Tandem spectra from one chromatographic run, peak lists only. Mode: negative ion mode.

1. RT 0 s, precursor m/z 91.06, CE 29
ProductMz    RA (%)
    71.92       100

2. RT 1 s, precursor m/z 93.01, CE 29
ProductMz    RA (%)
    92.70       100
    72.92         1

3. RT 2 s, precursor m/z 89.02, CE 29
ProductMz    RA (%)
    88.95       100
    88.28        19

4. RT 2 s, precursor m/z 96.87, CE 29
ProductMz    RA (%)
    96.80       100
    52.70         4

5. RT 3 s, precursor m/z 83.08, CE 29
ProductMz    RA (%)
    82.81       100

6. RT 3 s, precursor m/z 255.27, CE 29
ProductMz    RA (%)
   255.30       100
   239.22         4
   238.24         4
   237.11        40
   235.85        11
   235.07         4
   228.82         3
   211.09        20
   208.96         5
   195.22         7
   193.05         4
   169.88         3
   153.30         8
   141.01         6

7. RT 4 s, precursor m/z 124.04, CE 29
ProductMz    RA (%)
   123.85        79
   104.66         8
    80.73         6
    79.51       100
    61.73        85

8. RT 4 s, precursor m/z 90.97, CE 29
ProductMz    RA (%)
    90.69       100
    73.01         1
    72.10         1

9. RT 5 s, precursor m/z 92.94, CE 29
ProductMz    RA (%)
    92.78       100
    72.88         1
    64.09         1
    61.96         1
    60.90         1
    60.08         1

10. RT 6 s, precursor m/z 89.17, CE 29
ProductMz    RA (%)
    88.75       100
    87.86         4

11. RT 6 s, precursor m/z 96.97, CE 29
ProductMz    RA (%)
    96.78       100
    52.72         4

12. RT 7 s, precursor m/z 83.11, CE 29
ProductMz    RA (%)
    82.82       100

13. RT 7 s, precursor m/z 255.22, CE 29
ProductMz    RA (%)
   255.05       100
   241.32        10
   237.98        11
   237.11        41
   236.19         7
   228.10        12
   227.10         3
   219.28         8
   212.21         3
   211.00         7
   209.21         4
   168.98         3
   162.01         3
   141.48         6

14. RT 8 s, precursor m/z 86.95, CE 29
ProductMz    RA (%)
    86.76       100
    85.80         7

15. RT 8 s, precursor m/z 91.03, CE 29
ProductMz    RA (%)
    90.80       100

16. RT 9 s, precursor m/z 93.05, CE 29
ProductMz    RA (%)
    92.73       100
    73.95         1

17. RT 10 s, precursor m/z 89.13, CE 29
ProductMz    RA (%)
    88.75       100
    58.93         1

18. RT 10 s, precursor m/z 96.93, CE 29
ProductMz    RA (%)
    96.80       100
    52.69         4

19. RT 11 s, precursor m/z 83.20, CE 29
ProductMz    RA (%)
    82.76       100

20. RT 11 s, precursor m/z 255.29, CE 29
ProductMz    RA (%)
   254.90       100
   242.40         5
   237.84         8
   237.06        31
   227.16         2
   223.12         3
   212.17         2
   211.04        19
   195.26         3
   175.07         3
   165.02         3
   153.90         7
    84.86         2
    82.82        12

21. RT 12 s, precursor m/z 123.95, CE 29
ProductMz    RA (%)
   123.91        42
   104.95         8
   104.12         6
    95.01         4
    79.62        72
    61.76       100
    59.77         6

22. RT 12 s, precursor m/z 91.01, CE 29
ProductMz    RA (%)
    90.70       100
    72.01         1

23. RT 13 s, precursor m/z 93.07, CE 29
ProductMz    RA (%)
    92.71       100
    92.09         5

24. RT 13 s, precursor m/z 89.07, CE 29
ProductMz    RA (%)
    88.77       100
    88.06         6

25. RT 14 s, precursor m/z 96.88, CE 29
ProductMz    RA (%)
    96.78       100
    52.72         3

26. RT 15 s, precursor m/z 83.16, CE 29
ProductMz    RA (%)
    82.74       100

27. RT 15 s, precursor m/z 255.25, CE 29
ProductMz    RA (%)
   255.37       100
   237.93        18
   237.10        58
   236.03        10
   225.36         5
   212.09         7
   211.10        20
   210.05         2
   204.79         2
   193.11         5
   164.82         4
   139.82        13
    88.94         4
    82.97         8

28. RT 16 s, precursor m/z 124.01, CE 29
ProductMz    RA (%)
   123.98        50
   104.75        27
    95.95         4
    79.72        74
    61.70       100
    59.90         4

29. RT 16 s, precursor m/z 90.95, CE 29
ProductMz    RA (%)
    90.76       100
    71.97         1

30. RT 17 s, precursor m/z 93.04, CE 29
ProductMz    RA (%)
    92.70       100
    60.90         1

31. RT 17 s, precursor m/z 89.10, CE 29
ProductMz    RA (%)
    88.77       100
    70.95         1

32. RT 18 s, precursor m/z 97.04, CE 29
ProductMz    RA (%)
    96.76       100
    52.72         3

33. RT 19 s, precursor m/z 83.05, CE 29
ProductMz    RA (%)
    82.78       100

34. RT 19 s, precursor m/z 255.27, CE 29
ProductMz    RA (%)
   255.22       100
   236.99        47
   227.92         7
   222.02         3
   211.91         3
   211.16         6
   209.98         5
   188.95         6
   181.05         4
   142.94         5
    94.73         4

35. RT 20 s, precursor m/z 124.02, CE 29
ProductMz    RA (%)
   123.87        63
   105.99         3
   103.07         4
    95.73         5
    94.87         8
    79.74        56
    78.94        29
    61.69       100

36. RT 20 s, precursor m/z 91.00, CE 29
ProductMz    RA (%)
    90.76       100
    72.99         1
    70.99         1

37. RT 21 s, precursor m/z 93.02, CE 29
ProductMz    RA (%)
    92.74       100

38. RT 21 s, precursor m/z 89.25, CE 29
ProductMz    RA (%)
    88.80       100

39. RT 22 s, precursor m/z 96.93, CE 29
ProductMz    RA (%)
    96.71       100
    52.67         4

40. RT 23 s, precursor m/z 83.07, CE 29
ProductMz    RA (%)
    82.71       100

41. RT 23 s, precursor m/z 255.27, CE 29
ProductMz    RA (%)
   255.32       100
   245.87         8
   237.79        10
   237.11        29
   236.02        12
   226.15         6
   222.94         9
   213.07         7
   211.15        22
   209.16        10
   195.40        23
   183.97         7
   166.97         9
    88.78        20

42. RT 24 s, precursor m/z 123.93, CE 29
ProductMz    RA (%)
   123.88        99
   120.85         4
   104.67        11
    96.02         3
    79.68       100
    79.04        21
    61.74        93
    59.74         6

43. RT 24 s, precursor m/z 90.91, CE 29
ProductMz    RA (%)
    90.83       100
    70.99         1

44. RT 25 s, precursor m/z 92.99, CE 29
ProductMz    RA (%)
    92.79       100
    72.89         1
    58.91         1

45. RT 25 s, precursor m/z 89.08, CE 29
ProductMz    RA (%)
    88.73       100
    58.97         1

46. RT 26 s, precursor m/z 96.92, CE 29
ProductMz    RA (%)
    96.67       100
    52.66         5

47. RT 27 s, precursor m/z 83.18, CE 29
ProductMz    RA (%)
    82.74       100

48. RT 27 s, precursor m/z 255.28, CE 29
ProductMz    RA (%)
   255.36        95
   239.27         6
   237.82        11
   237.04       100
   235.88        28
   222.51         5
   213.01         7
   192.90         9
   192.01         6
   187.03        10
   168.88        39
   140.95         6
   124.92         5
   108.64        13

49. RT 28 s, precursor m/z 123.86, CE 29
ProductMz    RA (%)
   123.85        68
   104.85        14
   103.04         4
    79.76        47
    79.15        25
    77.37         4
    61.77       100
    59.85         4

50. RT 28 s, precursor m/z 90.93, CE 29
ProductMz    RA (%)
    90.65       100
    89.10         1
    60.98         1

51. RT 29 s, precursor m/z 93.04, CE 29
ProductMz    RA (%)
    92.83       100
    72.91         1
    58.91         1

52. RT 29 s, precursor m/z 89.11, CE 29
ProductMz    RA (%)
    88.75       100
    58.92         1

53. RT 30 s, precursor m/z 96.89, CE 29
ProductMz    RA (%)
    96.80       100
    52.63         5

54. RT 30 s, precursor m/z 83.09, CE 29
ProductMz    RA (%)
    82.89       100
    82.27         4

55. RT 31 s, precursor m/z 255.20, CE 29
ProductMz    RA (%)
   255.19       100
   241.15         9
   238.93         5
   238.08         8
   237.19        54
   236.01         5
   224.05         3
   216.03         4
   214.21         2
   211.08        13
   205.13         5
   194.23         2
   192.84         3
   138.77         4

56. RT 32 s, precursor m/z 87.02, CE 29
ProductMz    RA (%)
    86.78       100
    86.01         9

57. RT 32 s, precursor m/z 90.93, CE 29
ProductMz    RA (%)
    90.79       100
    73.88         1
    58.90         1

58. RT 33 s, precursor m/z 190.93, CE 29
ProductMz    RA (%)
   172.78        29
   110.83       100

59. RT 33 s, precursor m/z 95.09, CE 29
ProductMz    RA (%)
    94.85       100
    86.75         1
    85.77         5
    84.09         1
    63.77         3
    58.79         5

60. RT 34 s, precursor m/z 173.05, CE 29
ProductMz    RA (%)
   128.92       100
   110.86        50
    84.87         3

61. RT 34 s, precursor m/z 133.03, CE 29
ProductMz    RA (%)
   132.91       100
   114.89        13

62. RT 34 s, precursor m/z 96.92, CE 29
ProductMz    RA (%)
    96.65       100
    60.02         1

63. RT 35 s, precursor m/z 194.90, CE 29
ProductMz    RA (%)
    96.63       100

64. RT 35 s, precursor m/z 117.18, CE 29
ProductMz    RA (%)
    98.95        48
    72.82       100

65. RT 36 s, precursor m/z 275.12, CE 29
ProductMz    RA (%)
   257.08         8
   159.93         6
   158.86       100
   158.01        37
   114.78        10

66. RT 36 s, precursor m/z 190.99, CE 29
ProductMz    RA (%)
   172.82        29
   110.89       100

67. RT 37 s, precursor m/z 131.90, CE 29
ProductMz    RA (%)
   131.98       100
   114.74        77
   113.86         4
    87.89         9
    86.84         3

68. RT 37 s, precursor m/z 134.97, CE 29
ProductMz    RA (%)
   134.86       100
   117.02         6
   115.89         4
    88.75         3
    74.83         2

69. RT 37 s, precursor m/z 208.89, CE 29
ProductMz    RA (%)
   190.84       100
   164.93         5
   145.94         7
   134.90        13

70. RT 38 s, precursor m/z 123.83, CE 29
ProductMz    RA (%)
   123.81        42
    79.57        72
    61.73       100

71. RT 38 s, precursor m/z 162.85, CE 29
ProductMz    RA (%)
   162.79       100
   118.86         3
   117.81        75
    61.74        63

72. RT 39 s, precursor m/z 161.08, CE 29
ProductMz    RA (%)
   117.82        51
   116.77       100

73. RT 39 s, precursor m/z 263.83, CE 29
ProductMz    RA (%)
   218.52        17
   162.73       100

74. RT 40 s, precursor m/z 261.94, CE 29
ProductMz    RA (%)
   261.83         3
   243.66        11
   242.46        14
   217.43       100
   216.13         6
   199.75        14
   198.80         4
   161.76        26
   160.74         4

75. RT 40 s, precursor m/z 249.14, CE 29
ProductMz    RA (%)
   231.00        25
   230.13        10
   220.96        22
   204.93        65
   203.85        65
   201.65        13
   186.86        26
   176.93        14
   164.81        49
   164.20        15
   162.78        31
   148.93       100
   146.86        32
   136.91        22

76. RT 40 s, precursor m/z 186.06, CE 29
ProductMz    RA (%)
   167.94        72
   166.78       100
   165.86        33
   149.03        20
   147.96        49
   146.86        49
   123.92        70
   122.79        15
   121.90        12
   116.98        12
   115.91        19
    92.89        26
    91.82        32
    90.82        20

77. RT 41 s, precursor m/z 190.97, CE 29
ProductMz    RA (%)
   146.70         9
   128.80       100
   110.90         3

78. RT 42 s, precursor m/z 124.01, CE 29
ProductMz    RA (%)
   123.89         7
   104.84        12
   103.95         5
    91.81         4
    79.59        71
    61.79       100

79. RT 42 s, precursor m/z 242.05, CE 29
ProductMz    RA (%)
   224.02       100
   223.21        78
   214.80        27
   210.92        83
   198.96        30
   197.97        35
   196.91        91
   184.89        52
   181.01        25
   178.99        39
   158.89        53
   157.82        30
   156.84        79
   130.96        30

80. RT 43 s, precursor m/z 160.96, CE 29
ProductMz    RA (%)
   116.84       100

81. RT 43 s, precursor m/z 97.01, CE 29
ProductMz    RA (%)
    96.70       100
    52.68         2

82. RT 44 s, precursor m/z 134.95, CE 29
ProductMz    RA (%)
   134.79       100
   116.91        19
   115.78         4
    90.69        62
    88.69        10
    74.79         5

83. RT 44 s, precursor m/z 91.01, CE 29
ProductMz    RA (%)
    90.73       100
    88.82         1

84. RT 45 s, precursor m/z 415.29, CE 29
ProductMz    RA (%)
   397.11        23
   323.15        23
   305.19        39
   287.03        28
   280.73         6
   262.97        24
   253.06        66
   235.05        94
   221.10        18
   178.95       100
   160.83        28
   142.89        32
   130.88        10
   124.83        11

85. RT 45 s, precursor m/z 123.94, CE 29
ProductMz    RA (%)
   123.81        14
    79.66        78
    61.70       100

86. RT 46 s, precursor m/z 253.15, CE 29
ProductMz    RA (%)
   178.90        44
   160.88       100
   148.83         3
   142.84        27
   130.85         9
   124.93         4
   118.84        18
   112.80        30
   100.85        25
    88.76        17
    86.83         4

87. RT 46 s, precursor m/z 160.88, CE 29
ProductMz    RA (%)
   129.75         6
   116.84       100

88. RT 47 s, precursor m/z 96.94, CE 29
ProductMz    RA (%)
    96.68       100
    52.69         3

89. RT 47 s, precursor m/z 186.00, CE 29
ProductMz    RA (%)
   169.00        14
   167.97        73
   166.91       100
   165.97        35
   147.87        41
   146.90        39
   140.90        13
   124.87        14
   123.85        44
   122.81        16
   116.97        15
   100.65        25
    92.87        20
    91.90        24

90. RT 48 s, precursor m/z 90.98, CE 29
ProductMz    RA (%)
    90.80       100
    89.92        10

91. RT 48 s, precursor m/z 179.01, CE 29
ProductMz    RA (%)
   160.81        39
   148.91         4
   142.82        33
   134.72       100
   130.84         5
   118.83        15
   112.88         6
   106.60         3
   100.79         3
    88.77        17
    86.74         4

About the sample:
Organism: Nicotiana tabacum
Material: leaf
Strain: White Burley
Method: LC-MS negative ion mode, Thermo LTQ
Project: M-CMV infected Nicotiana tabacum
